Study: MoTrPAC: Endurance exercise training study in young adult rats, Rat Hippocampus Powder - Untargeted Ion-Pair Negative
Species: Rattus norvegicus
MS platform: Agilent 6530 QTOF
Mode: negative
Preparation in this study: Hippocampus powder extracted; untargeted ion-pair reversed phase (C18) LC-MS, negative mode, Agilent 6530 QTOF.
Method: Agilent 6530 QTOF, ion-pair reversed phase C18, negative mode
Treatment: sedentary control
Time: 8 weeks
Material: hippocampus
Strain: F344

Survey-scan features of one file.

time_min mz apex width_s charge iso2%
8.62 1163.104 3.4e3 7 1 -
8.62 516.012 3.0e3 11 - -
8.62 1182.121 2.8e3 14 1 -
8.62 731.079 2.4e3 11 - -
8.62 835.060 2.0e3 10 - -
8.62 1118.085 1.5e3 14 - -
8.62 1122.100 1.2e3 6 - -
8.62 822.060 1.2e3 12 - -
8.62 1092.131 1.2e3 15 - -
8.62 589.023 1.1e3 9 - -
8.62 1120.082 1.1e3 4 - -
8.63 1106.127 2.7e3 9 1 -
8.63 915.110 2.6e3 5 - -
8.63 819.085 2.2e3 8 - -
8.63 535.019 1.9e3 11 - -
8.63 568.046 1.8e3 5 - -
8.63 1185.092 1.7e3 9 - -
8.63 608.030 1.6e3 10 - -
8.63 614.047 1.4e3 10 - -
8.63 560.080 1.3e3 6 - -
8.63 879.039 1.1e3 10 - -
8.63 1198.090 1.0e3 8 - -
8.65 532.044 3.3e3 10 - -
8.65 885.056 2.6e3 9 1 -
8.65 853.219 1.6e3 12 - -
8.65 937.091 1.6e3 6 - -
8.65 1191.108 1.3e3 3 1 -
8.67 1011.311 1.9e3 11 - -
8.67 920.035 9.9e2 8 - -
8.67 975.130 9.8e2 7 - -
8.68 537.991 1.0e3 9 - -
8.70 970.035 1.4e3 8 1 -
8.70 560.257 1.3e3 9 - -
8.72 685.964 1.3e3 10 - -
8.72 446.998 1.1e3 8 - -
8.73 306.077 2.6e3 7 - -
8.73 731.092 1.2e3 9 1 -
8.73 600.989 1.2e3 14 - -
8.75 528.139 1.9e3 4 - -
8.75 608.102 9.9e2 7 - -
8.77 130.944 1.4e3 13 - -
8.77 875.201 1.2e3 10 - -
8.85 463.012 1.4e3 14 - -
8.88 115.004 3.2e3 7 - -
8.88 1036.005 3.0e3 6 - -
8.88 484.049 1.0e3 8 - -
8.90 462.067 1.3e3 6 - -
8.92 645.333 1.2e3 7 1 -
8.92 648.308 1.0e3 4 - -
8.95 328.046 1.3e3 9 - -
8.95 675.106 1.1e3 4 - -
8.95 577.262 9.6e2 4 - -
8.97 604.283 4.4e3 5 1 -
8.98 306.077 4.5e3 7 - -
8.98 1002.171 3.0e3 5 - -
8.98 962.183 2.4e3 5 1 -
8.98 753.083 2.1e3 6 - -
8.98 974.204 1.7e3 12 1 -
8.98 671.077 1.5e3 4 - -
8.98 528.141 1.4e3 5 - -
8.98 984.164 1.3e3 4 - -
8.98 996.180 1.1e3 14 - -
9.00 649.094 4.7e3 13 1 25
9.00 844.358 2.5e3 10 - -
9.00 616.143 1.4e3 8 - -
9.00 1118.306 1.3e3 7 1 -
9.00 928.213 1.0e3 9 2 -
9.02 731.105 1.4e3 12 - -
9.02 871.175 1.4e3 11 - -
9.02 1090.751 1.2e3 8 1 -
9.02 1102.243 1.0e3 9 - -
9.03 652.171 3.4e3 9 1 -
9.03 948.172 2.1e3 8 - -
9.03 917.220 1.7e3 4 2 -
9.03 709.122 9.8e2 14 - -
9.05 667.064 2.2e3 10 1 71
9.07 261.073 3.5e3 5 - -
9.07 601.217 2.5e3 5 - -
9.07 939.201 1.6e3 12 - -
9.08 773.198 2.5e3 5 1 -
9.08 395.089 1.9e3 4 - -
9.08 275.089 1.7e3 8 - -
9.08 845.362 1.3e3 10 - -
9.08 931.201 1.1e3 8 - -
9.08 1166.276 1.1e3 7 1 -
9.08 1101.744 1.0e3 10 - -
9.08 929.210 1.0e3 6 - -
9.10 1007.240 2.5e3 7 1 -
9.10 1029.222 1.4e3 6 1 -
9.10 661.129 1.3e3 6 - -
9.12 881.194 1.2e3 8 - -
9.13 762.067 9.9e2 8 - -
9.13 734.066 9.7e2 13 - -
9.15 485.102 4.8e3 7 - -
9.15 1097.254 2.0e3 6 1 64
9.15 1119.237 1.8e3 5 - -
9.15 740.086 1.2e3 13 - -
9.17 1148.220 2.2e3 5 - -
9.17 279.010 1.6e3 7 - -
9.18 1038.023 3.9e3 7 1 -
9.18 397.038 1.4e3 7 - -
9.18 1170.206 1.2e3 6 1 -
9.20 564.064 1.2e3 10 - -
9.22 304.062 4.1e3 6 1 -
9.22 1055.198 2.5e3 5 1 -
9.22 1033.216 2.0e3 5 1 -
9.23 117.020 2.8e3 11 - -
9.23 768.128 2.2e3 7 - -
9.23 866.143 2.1e3 7 1 -
9.23 632.100 1.7e3 5 - -
9.23 557.093 1.6e3 6 - -
9.23 769.092 1.6e3 5 - -
9.23 654.081 1.3e3 4 - -
9.23 421.064 1.0e3 5 - -
9.23 888.126 9.5e2 7 - -
9.25 236.024 2.0e3 7 - -
9.25 1077.178 1.6e3 7 1 -
9.25 795.423 1.0e3 8 - -
9.27 824.178 4.0e3 6 1 -
9.27 868.140 4.0e3 4 1 -
9.27 1079.174 3.0e3 4 - -
9.27 1035.210 2.6e3 4 - -
9.27 1057.193 2.5e3 5 1 -
9.27 931.131 1.7e3 5 - -
9.27 404.150 1.2e3 5 - -
9.27 415.110 9.7e2 7 - -
9.28 859.071 2.5e3 3 - -
9.28 720.100 2.5e3 5 - -
9.28 717.127 1.8e3 4 - -
9.28 783.095 1.6e3 4 - -
9.28 842.425 1.1e3 8 - -
9.30 837.088 4.9e3 4 1 25
9.30 608.316 4.6e3 5 - -
9.30 815.106 3.6e3 4 1 -
9.30 59.014 3.3e3 6 - -
9.30 711.032 2.5e3 4 - -
9.30 820.048 2.0e3 5 - -
9.30 322.046 1.3e3 6 - -
9.30 973.114 1.1e3 3 - -
9.30 683.164 1.1e3 8 1 -
9.30 1048.123 1.0e3 4 - -
9.32 689.048 4.1e3 7 - -
9.32 672.007 3.1e3 4 - -
9.32 798.065 2.9e3 5 3 -
9.32 1197.048 2.0e3 10 1 -
9.32 607.345 1.9e3 5 - -
9.32 1174.376 1.9e3 5 - -
9.32 1173.375 1.5e3 5 - -
9.32 650.029 1.5e3 5 - -
9.32 685.004 1.4e3 6 - -
9.32 951.134 1.3e3 5 - -
9.32 934.092 1.2e3 7 1 -
9.32 799.069 1.0e3 8 - -
9.33 1177.198 1.8e3 9 - -
9.33 912.112 1.4e3 7 - -
9.35 1175.066 4.3e3 7 1 -
9.35 133.015 3.3e3 4 - -
9.37 981.084 3.2e3 11 - -
9.37 787.113 3.1e3 3 - -
9.37 823.080 1.8e3 8 1 -
9.37 810.170 1.5e3 4 - -
9.37 1054.018 1.3e3 4 - -
9.37 1003.066 1.1e3 12 - -
9.37 1010.079 9.8e2 5 - -
9.38 801.100 4.8e3 7 1 -
9.38 705.999 4.7e3 6 1 -
9.38 664.972 1.9e3 5 - -
9.38 778.044 1.8e3 8 - -
9.38 1178.200 1.3e3 6 - -
9.38 913.112 9.8e2 10 - -
9.40 602.038 9.8e2 11 - -
9.42 975.116 1.4e3 12 1 -
9.43 819.070 2.4e3 7 - -
9.43 994.117 2.2e3 8 1 -
9.43 689.360 2.0e3 13 1 -
9.43 1016.098 2.0e3 8 - -
9.43 732.067 1.5e3 8 - -
9.43 387.038 1.4e3 14 - -
9.43 1142.115 1.2e3 8 1 -
9.43 665.101 1.2e3 8 - -
9.43 259.022 1.1e3 6 - -
9.43 837.041 1.0e3 6 - -
9.43 726.032 9.6e2 10 - -
9.45 931.163 2.9e3 5 1 -
9.45 346.056 2.5e3 12 - -
9.45 755.110 2.0e3 8 - -
9.45 890.136 1.3e3 9 1 -
9.45 841.056 1.1e3 8 - -
9.47 302.100 4.3e3 8 - -
9.47 1022.114 3.5e3 14 1 -
9.47 742.115 2.0e3 8 1 -
9.47 953.136 1.9e3 12 1 -
9.47 325.072 1.2e3 6 - -
9.47 1044.097 1.0e3 10 - -
9.48 284.089 1.7e3 5 - -
9.48 615.087 1.4e3 5 - -
9.50 521.106 3.2e3 10 1 -
9.50 499.129 2.4e3 7 1 -
9.50 543.087 1.8e3 11 1 -
9.50 477.145 1.3e3 5 - -
